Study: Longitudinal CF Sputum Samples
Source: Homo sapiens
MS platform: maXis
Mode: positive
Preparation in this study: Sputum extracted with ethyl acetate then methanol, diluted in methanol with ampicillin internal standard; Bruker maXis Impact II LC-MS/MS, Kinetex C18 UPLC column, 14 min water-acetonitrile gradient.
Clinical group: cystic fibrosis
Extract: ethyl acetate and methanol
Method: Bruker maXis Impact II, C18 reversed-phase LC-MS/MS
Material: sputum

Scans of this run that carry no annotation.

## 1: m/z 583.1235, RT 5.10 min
-----
129.0721,21
158.9781,36
160.9763,28
203.0733,6
243.1223,7
275.0390,100
276.0385,17
277.0359,54
278.0396,12
279.0237,8
292.0716,7
295.9995,6
356.1778,6
511.7497,7
-----

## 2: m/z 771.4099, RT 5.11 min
-----
277.0905,17
406.7151,15
563.2494,16
568.8335,21
605.0163,16
633.3511,20
644.8049,17
652.9622,14
687.3502,20
688.3577,15
694.7253,15
769.3782,19
769.9046,15
771.4042,100
-----

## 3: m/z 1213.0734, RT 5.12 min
-----
158.9762,6
250.1738,5
275.0369,100
276.0439,14
277.0350,58
278.0518,5
279.0351,6
292.0604,12
294.0613,7
353.2720,4
544.2678,5
922.0104,21
996.9464,5
1013.4175,5
-----

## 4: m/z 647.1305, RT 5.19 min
-----
129.1002,10
158.9782,23
159.0771,10
199.1087,13
215.1439,9
235.1045,11
273.1335,10
275.0389,100
276.0940,11
277.0305,16
485.2932,16
487.1854,10
589.0640,10
600.6606,9
-----

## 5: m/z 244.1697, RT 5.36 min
-----
130.0688,15
159.0694,100
160.0739,23
172.0771,50
173.0815,16
244.1695,34
-----

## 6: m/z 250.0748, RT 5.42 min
-----
110.0695,5
116.0631,4
142.0802,5
146.9978,5
154.0827,8
155.0502,6
159.1078,4
164.9901,5
170.0748,39
185.0955,100
186.0993,21
187.1086,8
192.0539,5
198.0033,4
-----

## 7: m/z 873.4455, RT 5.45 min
-----
171.1135,8
260.1279,11
345.1927,12
373.1912,20
504.2267,17
518.3394,8
703.3753,9
774.4067,8
775.4175,8
785.6160,9
831.9604,14
865.7771,8
871.4366,71
871.7650,100
-----

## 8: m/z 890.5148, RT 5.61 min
-----
203.1880,9
229.1537,100
230.1579,15
362.2834,8
620.3501,11
627.5314,14
698.4059,15
706.6875,12
710.1557,11
777.4747,9
847.8274,8
859.7770,8
880.1870,9
888.9778,12
-----

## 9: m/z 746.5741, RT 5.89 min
-----
109.1052,10
135.1179,12
136.0763,10
184.0745,100
185.0749,9
377.2141,10
436.2595,10
475.7852,14
554.3476,10
591.0237,11
603.5324,18
604.5346,18
605.5463,41
606.5504,12
-----

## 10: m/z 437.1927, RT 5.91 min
-----
112.0477,6
120.0828,7
135.1000,6
158.9781,9
183.0036,7
185.1053,7
190.9650,7
231.9943,6
256.9352,6
303.1242,8
351.1756,6
363.0242,7
407.1888,7
437.1932,100
-----

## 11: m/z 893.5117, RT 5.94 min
-----
229.1559,100
230.1597,9
342.2350,6
343.2420,7
357.1815,8
640.3612,5
735.3977,6
786.4246,6
792.9196,6
848.9724,10
849.4608,11
868.5146,11
869.5242,7
893.5005,8
-----

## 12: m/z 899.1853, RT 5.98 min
-----
86.0996,8
229.1539,100
230.1577,15
315.1649,7
357.1740,8
428.2495,9
437.1856,11
585.3120,9
625.5146,7
640.3986,8
792.9260,9
868.5129,18
869.5192,10
893.5069,9
-----

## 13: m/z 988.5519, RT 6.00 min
-----
229.1544,100
230.1582,12
342.2488,13
357.1736,8
369.1524,10
470.2493,16
583.3285,9
585.3253,10
698.4017,9
778.4212,20
811.4752,8
811.5215,8
868.4973,8
878.9575,13
-----

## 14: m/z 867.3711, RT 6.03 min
-----
86.0982,9
102.0989,7
239.1309,6
437.1942,14
438.1899,10
453.1653,100
454.1637,30
455.1652,16
456.1660,10
604.5341,10
605.5458,12
606.5530,12
620.5196,6
812.1616,6
-----

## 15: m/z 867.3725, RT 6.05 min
-----
437.1870,5
438.2007,8
453.1656,100
454.1661,19
455.1711,24
456.1723,4
500.7555,4
603.5553,5
605.5456,9
607.5597,4
776.4822,5
-----

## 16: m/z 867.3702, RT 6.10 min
-----
453.1661,100
454.1677,19
455.1752,12
-----

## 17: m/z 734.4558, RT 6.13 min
-----
184.0736,12
340.2935,7
437.1922,100
438.1942,37
-----

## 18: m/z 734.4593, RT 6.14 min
-----
184.0737,15
280.2614,8
437.1920,100
438.1924,14
-----

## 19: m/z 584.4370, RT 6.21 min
-----
84.0852,9
129.1039,74
130.1089,8
141.1006,9
169.0959,8
186.1240,100
187.1258,9
243.1804,7
260.1976,28
268.2255,11
317.2156,13
471.3458,10
567.4098,7
584.4342,26
-----

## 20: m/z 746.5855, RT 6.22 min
-----
86.1104,8
136.0781,21
169.1451,6
184.0754,100
185.0746,5
297.1314,6
309.2122,6
312.6610,6
507.9713,7
603.5314,31
604.5306,14
605.5490,55
606.5496,18
724.3557,7
-----

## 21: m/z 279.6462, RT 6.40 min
-----
86.0976,15
104.1117,9
112.9907,12
125.0010,50
131.0052,9
180.9592,18
181.0264,32
184.0741,100
190.9645,26
192.9613,11
205.9505,10
216.9803,40
240.0993,33
257.1051,8
-----

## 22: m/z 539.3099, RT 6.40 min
-----
146.9830,38
184.0735,12
240.0962,4
337.2713,37
338.2742,6
359.2526,13
483.2460,100
484.2468,7
539.3076,15
-----

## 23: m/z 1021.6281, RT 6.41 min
-----
104.1090,6
184.0725,43
483.2502,5
520.3380,100
521.3434,27
522.3447,4
542.3188,18
543.3168,5
-----

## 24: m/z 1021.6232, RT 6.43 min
-----
104.1101,6
184.0731,47
185.0768,9
338.2813,7
482.3174,11
520.3394,100
521.3392,45
522.3403,11
542.3181,13
544.3359,30
544.4050,10
545.3389,8
566.3232,21
567.3180,8
-----

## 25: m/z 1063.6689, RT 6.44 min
-----
104.1111,13
184.0744,90
361.2736,9
520.3400,100
542.3236,40
543.3120,10
544.3366,47
545.3414,27
566.3168,28
567.3160,18
567.3807,9
568.3335,10
870.0892,10
1063.6802,62
-----

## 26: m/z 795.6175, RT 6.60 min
-----
184.0740,100
185.0772,5
496.3382,51
497.3427,13
-----

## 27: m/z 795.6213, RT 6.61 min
-----
184.0742,100
185.0762,7
496.3383,53
497.3426,13
-----

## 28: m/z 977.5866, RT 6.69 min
-----
313.2723,30
314.2746,10
339.2878,15
340.2896,6
393.2372,5
436.2818,18
437.2808,5
454.2923,100
455.2955,20
496.3381,39
497.3415,9
518.3181,15
520.3278,7
524.2983,7
-----

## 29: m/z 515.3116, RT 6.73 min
-----
104.1093,31
146.9837,4
313.2719,10
459.2456,100
460.2503,7
478.3283,12
485.7751,6
515.3118,19
-----

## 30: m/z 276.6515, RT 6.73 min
-----
104.1085,41
112.9944,11
131.0023,15
136.9329,10
139.0345,10
149.0138,12
154.9426,12
172.9537,10
180.9571,19
184.0733,100
190.9606,16
210.9700,11
216.9796,13
234.9907,10
-----

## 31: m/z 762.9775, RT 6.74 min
-----
104.1101,88
105.1115,8
184.0723,100
459.2381,10
496.3306,17
497.3392,9
515.3112,29
515.8085,23
518.3202,80
519.3251,27
577.5156,10
619.5984,8
760.5819,30
762.9802,87
-----

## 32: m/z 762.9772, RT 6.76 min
-----
104.1092,16
184.0733,100
185.0774,14
274.0943,5
339.2888,9
366.1355,6
496.3353,14
518.3216,27
519.3240,12
522.3546,11
577.5140,12
625.5225,6
760.5871,30
762.9807,24
-----

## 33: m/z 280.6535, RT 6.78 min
-----
125.0016,80
136.9328,36
146.9992,18
149.0123,29
166.0600,25
172.9531,46
184.0733,100
184.1040,26
190.9670,51
198.9668,18
208.9747,35
216.9770,36
240.0961,61
246.9904,25
-----

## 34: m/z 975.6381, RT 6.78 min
-----
104.1087,16
184.0718,39
339.2873,6
496.3379,100
496.4165,8
497.3404,24
504.3456,6
519.3356,7
522.3512,58
523.3581,15
544.3380,44
545.3313,9
546.3481,8
909.5056,6
-----

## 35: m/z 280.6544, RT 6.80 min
-----
86.1003,17
118.9245,15
125.0005,38
136.9319,12
154.9418,11
162.9478,16
172.9538,13
180.9597,16
181.0257,13
184.0754,100
190.9607,50
216.9831,30
228.9807,14
240.0996,34
-----

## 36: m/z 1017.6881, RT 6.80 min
-----
184.0722,27
496.3367,100
497.3485,12
522.3524,65
523.3547,17
544.3386,18
545.3528,6
1017.6893,52
-----

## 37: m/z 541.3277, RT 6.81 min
-----
104.1092,7
146.9837,57
164.9969,7
184.0744,24
281.1557,5
339.2860,40
340.2918,7
361.2605,8
372.1882,7
441.2340,5
485.2614,100
486.2646,11
511.8002,5
541.3276,8
-----

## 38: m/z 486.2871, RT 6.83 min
-----
98.9891,12
104.1101,42
105.1143,15
109.1036,6
125.0019,15
155.0140,14
184.0747,100
185.0773,31
239.2361,6
313.2713,93
314.2789,19
423.2256,5
483.3607,17
484.3586,8
-----

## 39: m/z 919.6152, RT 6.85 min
-----
104.1097,6
339.2873,18
340.2916,6
438.2953,15
439.2991,4
440.3083,6
462.2928,5
480.3072,36
481.3123,9
482.3582,100
483.3617,20
484.3647,4
-----

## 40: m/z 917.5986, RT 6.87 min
-----
104.1089,5
339.2883,30
340.2910,7
438.2957,30
439.3005,8
462.2950,11
480.3057,51
481.3079,13
482.3587,100
483.3602,21
-----

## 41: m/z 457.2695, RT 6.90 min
-----
176.9915,13
190.9585,7
195.0043,5
228.9788,11
266.2836,12
284.2964,4
399.2258,5
417.2356,100
418.2414,4
433.1978,4
451.2144,13
-----

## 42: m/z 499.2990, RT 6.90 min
-----
104.1104,52
184.0750,100
185.0778,8
266.2836,21
313.2733,8
438.2895,9
443.2538,92
444.2492,8
451.2097,16
469.2704,9
478.3257,11
478.7935,10
496.3424,20
497.3409,23
-----

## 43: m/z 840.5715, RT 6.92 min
-----
104.1075,8
184.0746,12
485.2624,39
486.2591,5
502.3315,4
544.3353,100
545.3386,31
546.3461,6
655.5616,5
-----

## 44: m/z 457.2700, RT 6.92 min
-----
146.0003,5
158.1383,5
176.9965,31
247.0036,6
266.2840,12
284.2888,5
308.9421,5
364.9673,6
367.1805,5
399.2231,13
417.2361,100
434.2068,5
451.2175,9
452.2106,5
-----

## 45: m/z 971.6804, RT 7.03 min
-----
464.3099,11
506.3517,9
508.3727,100
509.3756,29
510.3535,25
511.3580,5
-----

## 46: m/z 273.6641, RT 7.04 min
-----
104.1094,34
136.9333,43
154.9433,25
164.0384,11
172.9515,15
176.9673,11
180.9575,10
184.0727,23
190.9623,100
198.9655,14
210.9613,10
211.9800,11
216.9768,12
230.9930,14
-----

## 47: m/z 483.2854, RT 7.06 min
-----
104.1104,18
140.0726,4
146.0037,6
176.9943,8
184.0757,12
292.2975,14
339.2872,16
340.2893,6
425.2400,12
443.2493,100
444.2581,5
459.2131,13
480.3438,9
481.3468,13
-----

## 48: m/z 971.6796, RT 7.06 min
-----
104.1093,5
365.3048,5
367.2798,5
464.3132,16
465.3174,7
488.2995,5
506.3553,92
507.3611,40
508.2830,11
508.3744,100
509.3753,25
510.3521,62
511.3558,11
532.3371,7
-----

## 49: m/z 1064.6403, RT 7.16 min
-----
173.0211,5
204.1104,5
446.3062,9
464.3105,100
465.3149,22
466.3262,7
603.5272,5
605.5643,8
606.5560,5
683.4929,7
742.5767,17
743.5714,20
879.9286,4
946.4459,4
-----

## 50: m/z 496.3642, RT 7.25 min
-----
86.1007,20
104.1092,33
125.0016,19
127.0338,13
181.0278,16
184.0743,100
331.3127,15
353.3059,25
354.3072,12
355.3062,7
393.2939,46
394.2928,12
452.3629,39
494.3639,20
-----

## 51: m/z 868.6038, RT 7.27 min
-----
146.9841,8
287.1467,4
487.2805,40
488.2776,13
546.3531,100
546.4597,4
547.3542,27
548.3595,9
574.3445,5
605.5473,18
606.5498,10
611.5335,4
-----

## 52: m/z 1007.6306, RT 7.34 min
-----
341.3033,21
342.3071,6
464.3090,15
465.3139,4
482.3224,100
483.3259,20
484.3262,4
524.3662,5
526.3121,8
-----

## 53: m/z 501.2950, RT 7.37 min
-----
341.3040,17
342.3128,6
361.2755,4
443.2585,9
461.2610,100
462.2658,9
-----

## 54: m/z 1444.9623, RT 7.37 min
-----
482.3221,100
483.3266,22
484.3303,5
524.3677,16
963.6401,37
964.6474,19
965.6360,5
965.6815,5
-----

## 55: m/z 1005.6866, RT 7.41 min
-----
341.3024,6
482.3208,16
524.3680,100
525.3710,27
526.3739,5
-----

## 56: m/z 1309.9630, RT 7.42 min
-----
104.1087,7
524.3701,100
525.3679,26
546.3417,10
782.5499,15
783.5623,8
786.5994,26
788.5972,7
1047.7374,7
1048.7292,7
1305.9172,6
1306.9438,7
1307.9303,10
1309.9661,23
-----

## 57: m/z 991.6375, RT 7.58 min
-----
312.3264,7
341.3100,5
448.3148,8
466.3269,100
467.3332,28
508.3010,4
524.3658,12
525.3703,7
526.3089,7
-----

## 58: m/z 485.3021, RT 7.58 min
-----
145.9994,4
176.9940,22
228.9849,5
294.3130,17
312.3273,5
313.3295,5
341.3082,6
364.9736,7
427.2626,8
445.2672,100
446.2691,6
461.2286,6
462.2292,5
479.2459,9
-----

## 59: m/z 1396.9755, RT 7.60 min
-----
466.3296,77
467.3314,21
468.3312,5
931.6472,100
932.6500,48
933.6582,21
1396.9746,8
-----

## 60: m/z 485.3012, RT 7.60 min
-----
176.9956,8
308.9423,4
312.3264,7
342.3038,5
427.2570,11
445.2681,100
446.2653,6
461.2340,5
479.2455,10
-----

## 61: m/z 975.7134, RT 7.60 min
-----
104.1104,6
466.3275,23
467.3293,4
508.3750,100
509.3758,26
510.3894,66
511.3920,18
-----

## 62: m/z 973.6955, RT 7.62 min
-----
466.3274,13
508.3741,100
509.3758,36
510.2905,5
510.3884,37
511.3927,7
-----

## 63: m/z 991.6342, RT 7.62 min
-----
341.3048,9
342.3029,5
423.2949,4
448.3131,5
466.3276,100
467.3279,32
508.3745,6
524.3673,17
526.3134,12
530.3547,9
605.5409,5
-----

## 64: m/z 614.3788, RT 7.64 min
-----
104.1101,10
126.0540,13
138.0577,100
139.0622,10
168.0662,34
186.0750,30
204.0855,40
252.2681,10
264.2675,87
265.2715,23
366.1378,38
502.4919,26
520.5036,51
521.4948,13
-----

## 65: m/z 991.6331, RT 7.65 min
-----
341.3049,7
366.1331,9
423.2727,5
448.3173,9
466.3272,100
466.3932,8
467.3329,37
494.3547,11
524.3702,13
525.3649,8
526.3134,13
658.2166,5
833.8068,6
864.9329,5
-----

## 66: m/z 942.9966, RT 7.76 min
-----
138.0555,11
204.0911,23
264.2696,11
292.1037,26
366.1392,100
367.1425,17
492.3446,12
509.3560,12
520.5016,23
521.5154,21
569.2271,21
657.2285,45
659.2319,11
939.0193,14
-----

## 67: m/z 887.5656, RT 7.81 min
-----
184.0737,34
203.1790,10
268.2988,7
283.0193,23
339.2918,14
341.3036,33
343.2610,9
612.5278,7
625.5082,12
627.5325,100
628.5386,57
629.5485,44
630.5309,9
860.8189,8
-----

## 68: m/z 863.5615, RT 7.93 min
-----
149.1337,13
184.0738,74
264.2852,12
420.2209,10
495.2675,10
520.5056,17
562.2454,10
601.5158,64
602.5244,38
603.5364,100
604.5453,18
605.5500,27
606.5453,13
844.6088,11
-----

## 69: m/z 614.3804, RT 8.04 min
-----
138.0565,100
168.0666,39
186.0785,26
204.0858,53
252.2693,9
264.2684,93
265.2683,24
282.2791,9
366.1413,21
502.4973,22
503.4988,9
504.5138,10
520.5095,39
521.5087,22
-----

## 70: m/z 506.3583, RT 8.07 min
-----
98.0937,7
104.1135,8
120.0892,10
129.0934,8
152.1636,8
176.9945,7
181.0421,8
235.1316,9
293.1734,11
294.3123,7
334.3441,100
335.3508,44
352.3557,23
363.2847,9
-----

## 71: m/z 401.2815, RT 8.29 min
-----
87.0302,9
88.0321,9
98.9884,11
116.0190,24
116.0554,26
123.1542,10
196.2068,9
238.2494,8
240.2681,33
241.2755,12
252.2719,39
264.2673,10
298.2577,100
299.2711,28
-----

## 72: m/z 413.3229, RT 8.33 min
-----
116.0251,10
122.0351,6
123.0817,9
151.1184,7
153.1294,11
155.0123,9
162.0226,6
166.0658,10
182.0602,8
207.0999,6
221.1909,7
259.2333,10
351.2636,6
413.3201,100
-----

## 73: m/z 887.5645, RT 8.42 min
-----
149.1366,7
184.0733,53
185.0754,7
283.0219,19
341.3071,24
342.3082,9
361.2666,7
625.5182,13
627.5334,100
628.5370,63
629.5469,42
630.5443,12
884.7316,11
887.5657,9
-----

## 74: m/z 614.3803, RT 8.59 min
-----
104.1103,30
138.0569,100
168.0677,36
186.0737,29
204.0880,35
264.2658,71
265.2680,24
282.2818,14
298.3452,17
366.1339,25
520.5126,55
521.5121,18
557.3962,34
558.4022,15
-----

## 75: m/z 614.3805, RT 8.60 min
-----
138.0565,73
168.0705,21
186.0763,20
204.0878,33
264.2692,100
265.2723,21
282.2832,15
298.3493,30
366.1392,24
502.5042,18
520.5031,44
521.5123,35
557.3990,44
558.4024,17
-----

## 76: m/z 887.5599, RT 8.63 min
-----
184.0751,88
199.1490,8
203.1790,13
283.0170,23
341.3010,52
342.3055,14
361.2687,11
395.3116,8
627.5326,100
628.5344,44
629.5475,18
630.5549,20
885.6204,9
887.5540,8
-----

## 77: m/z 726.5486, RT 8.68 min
-----
184.0752,66
337.2732,100
338.2794,23
339.2871,52
361.2734,24
392.2898,29
542.4908,86
543.5002,21
585.5262,52
586.5220,22
587.5379,15
666.4831,85
667.4868,42
726.5536,20
-----

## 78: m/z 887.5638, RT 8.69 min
-----
163.1456,9
184.0765,56
267.2637,8
283.0128,15
339.2842,7
341.3022,26
625.5024,8
627.5322,100
628.5426,44
629.5587,20
630.5404,7
667.5112,7
884.6182,8
884.7300,9
-----

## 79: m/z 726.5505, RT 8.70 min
-----
146.9830,29
184.0733,49
307.2991,14
337.2735,94
339.2878,38
361.2711,14
392.2918,20
542.4891,100
543.4906,45
585.5214,48
586.5269,15
666.4823,90
667.4861,44
726.5565,22
-----

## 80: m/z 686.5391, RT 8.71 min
-----
133.0902,18
177.1130,8
184.0734,100
185.0763,4
264.2632,5
298.3412,11
299.3437,5
627.4453,4
670.5196,6
-----

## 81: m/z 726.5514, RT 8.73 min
-----
146.9833,16
184.0743,19
337.2738,41
339.2901,16
361.2708,7
392.2939,9
542.4896,94
543.4937,39
585.5204,23
586.5239,7
666.4803,100
667.4855,37
668.4855,10
726.5597,21
-----

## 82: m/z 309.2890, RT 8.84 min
-----
96.0438,6
99.0505,10
111.0583,18
112.0563,9
156.0578,8
167.1220,7
239.2074,8
253.2381,10
309.2890,100
-----

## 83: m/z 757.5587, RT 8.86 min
-----
184.0741,100
185.0781,4
361.2719,9
362.2761,7
613.5526,10
614.5568,8
757.5532,10
-----

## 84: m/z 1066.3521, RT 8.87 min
-----
184.0720,25
327.2022,6
393.2928,7
703.5715,100
704.5825,43
705.5792,9
706.5851,8
725.5568,26
726.5573,23
752.5687,5
791.5459,6
808.6225,6
846.6514,5
942.0585,5
-----

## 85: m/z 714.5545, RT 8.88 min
-----
184.0748,100
185.0762,6
337.2704,7
339.2864,5
575.5318,5
577.5193,15
655.4807,6
666.4789,6
703.5731,6
714.5483,15
-----

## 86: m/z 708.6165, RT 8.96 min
-----
184.0737,100
185.0774,27
186.0784,12
365.3020,14
-----

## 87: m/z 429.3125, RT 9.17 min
-----
95.0866,9
113.0431,6
115.0586,7
116.0558,19
266.2815,15
268.2979,57
269.3048,9
280.2981,26
281.3081,9
283.2408,7
293.3108,6
326.2972,100
327.2982,22
429.3113,18
-----

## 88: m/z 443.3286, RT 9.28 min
-----
116.0545,26
125.1314,7
126.0893,8
158.0635,25
240.2665,35
241.2697,13
247.2402,9
252.2646,7
298.2552,100
299.2651,14
326.2541,10
340.3148,15
441.3516,7
443.3314,24
-----

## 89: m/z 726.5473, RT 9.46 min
-----
146.9841,13
184.0741,100
337.2721,88
338.2767,16
339.2881,29
390.2756,12
392.2913,11
542.4881,73
543.4910,34
544.4954,8
585.5212,28
586.5258,14
666.4813,64
667.4855,30
-----

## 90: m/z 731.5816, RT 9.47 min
-----
184.0741,100
185.0777,6
337.2731,18
338.2756,4
339.2900,19
340.2941,5
392.2888,6
-----

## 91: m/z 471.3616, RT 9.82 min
-----
109.1052,6
116.0590,8
126.0941,7
158.0637,10
268.2957,13
309.2595,10
312.2707,7
313.2795,8
326.2874,100
327.2852,21
368.3528,6
417.2550,6
425.3636,8
471.3607,20
-----
